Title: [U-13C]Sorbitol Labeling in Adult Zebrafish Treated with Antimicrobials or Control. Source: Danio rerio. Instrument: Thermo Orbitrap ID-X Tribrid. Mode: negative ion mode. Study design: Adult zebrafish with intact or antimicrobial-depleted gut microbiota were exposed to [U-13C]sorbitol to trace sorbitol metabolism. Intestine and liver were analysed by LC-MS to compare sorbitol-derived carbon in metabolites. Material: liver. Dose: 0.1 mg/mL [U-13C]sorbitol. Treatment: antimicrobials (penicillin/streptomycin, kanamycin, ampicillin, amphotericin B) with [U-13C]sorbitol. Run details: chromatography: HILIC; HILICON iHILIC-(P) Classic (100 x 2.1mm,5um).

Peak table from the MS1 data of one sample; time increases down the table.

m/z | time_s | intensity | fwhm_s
187.134 | 89 | 3.7e4 | 5
320.153 | 89 | 3.3e4 | 3
390.195 | 89 | 2.9e4 | 3
141.092 | 89 | 2.7e4 | 3
433.236 | 89 | 2.7e4 | 4
436.237 | 89 | 2.5e4 | 2
332.153 | 89 | 2.3e4 | 2
384.185 | 89 | 2.1e4 | 3
328.099 | 89 | 2.0e4 | 2
217.144 | 89 | 1.7e4 | 7
608.393 | 89 | 1.7e4 | 3
484.238 | 89 | 1.6e4 | 7
378.195 | 89 | 1.6e4 | 5
318.138 | 89 | 1.6e4 | 8
527.268 | 89 | 1.5e4 | 4
262.111 | 89 | 1.4e4 | 4
217.108 | 89 | 1.4e4 | 5
215.165 | 89 | 1.3e4 | 4
460.237 | 89 | 1.3e4 | 3
121.039 | 89 | 1.3e4 | 6
261.134 | 89 | 1.2e4 | 4
259.118 | 89 | 8.5e3 | 7
257.176 | 89 | 8.4e3 | 3
167.107 | 89 | 7.4e3 | 3
364.180 | 90 | 8.1e4 | 3
545.315 | 90 | 7.3e4 | 3
336.148 | 90 | 7.1e4 | 3
545.279 | 90 | 6.8e4 | 3
476.278 | 90 | 6.2e4 | 7
578.346 | 90 | 6.0e4 | 4
173.423 | 90 | 5.5e4 | 3
245.049 | 90 | 3.6e4 | 3
183.102 | 90 | 3.6e4 | 4
199.097 | 90 | 2.8e4 | 4
494.325 | 90 | 2.5e4 | 2
316.122 | 90 | 2.2e4 | 2
515.268 | 90 | 2.1e4 | 2
292.122 | 90 | 2.1e4 | 2
73.030 | 90 | 1.8e4 | 4
340.099 | 90 | 1.8e4 | 2
432.206 | 90 | 1.8e4 | 2
202.079 | 90 | 1.7e4 | 7
351.218 | 90 | 1.7e4 | 3
329.234 | 90 | 1.7e4 | 2
146.025 | 90 | 1.7e4 | 3
462.300 | 90 | 1.6e4 | 2
306.138 | 90 | 1.5e4 | 3
334.133 | 90 | 1.5e4 | 2
256.065 | 90 | 1.4e4 | 2
473.275 | 90 | 1.4e4 | 3
151.042 | 90 | 1.3e4 | 2
221.082 | 90 | 1.3e4 | 2
455.221 | 90 | 1.3e4 | 3
319.141 | 90 | 1.2e4 | 3
215.129 | 90 | 1.1e4 | 6
153.056 | 90 | 1.0e4 | 2
580.362 | 90 | 9.1e4 | 4
132.827 | 90 | 8.6e4 | 3
132.825 | 90 | 7.4e4 | 3
289.101 | 90 | 7.0e4 | 3
227.129 | 90 | 7.0e4 | 6
145.087 | 90 | 6.4e4 | 5
582.377 | 90 | 6.3e4 | 3
524.300 | 90 | 6.3e4 | 3
159.102 | 90 | 6.0e4 | 4
478.294 | 90 | 6.0e4 | 4
360.148 | 90 | 5.6e4 | 6
409.236 | 90 | 5.5e4 | 2
524.278 | 90 | 5.3e4 | 3
185.118 | 90 | 5.2e4 | 3
115.076 | 90 | 4.8e4 | 3
626.346 | 90 | 4.6e4 | 3
228.160 | 90 | 3.8e4 | 2
397.187 | 90 | 3.5e4 | 2
241.144 | 90 | 3.2e4 | 4
264.091 | 90 | 3.0e4 | 4
436.283 | 90 | 3.0e4 | 3
133.077 | 90 | 2.9e4 | 3
332.117 | 90 | 2.9e4 | 3
599.320 | 90 | 2.9e4 | 3
163.076 | 90 | 2.8e4 | 2
506.325 | 90 | 2.8e4 | 3
133.076 | 90 | 2.7e4 | 3
185.082 | 90 | 2.7e4 | 6
175.097 | 90 | 2.7e4 | 6
350.164 | 90 | 2.6e4 | 3
466.293 | 90 | 2.6e4 | 4
408.206 | 90 | 2.4e4 | 2
568.362 | 90 | 2.4e4 | 3
386.164 | 90 | 2.4e4 | 3
220.064 | 90 | 2.3e4 | 2
211.097 | 90 | 2.1e4 | 3
155.071 | 90 | 2.0e4 | 6
412.180 | 90 | 1.9e4 | 3
648.388 | 90 | 1.6e4 | 3
246.080 | 90 | 1.5e4 | 3
229.144 | 90 | 1.5e4 | 3
435.252 | 90 | 1.5e4 | 3
201.149 | 90 | 1.4e4 | 4
214.145 | 90 | 1.4e4 | 3
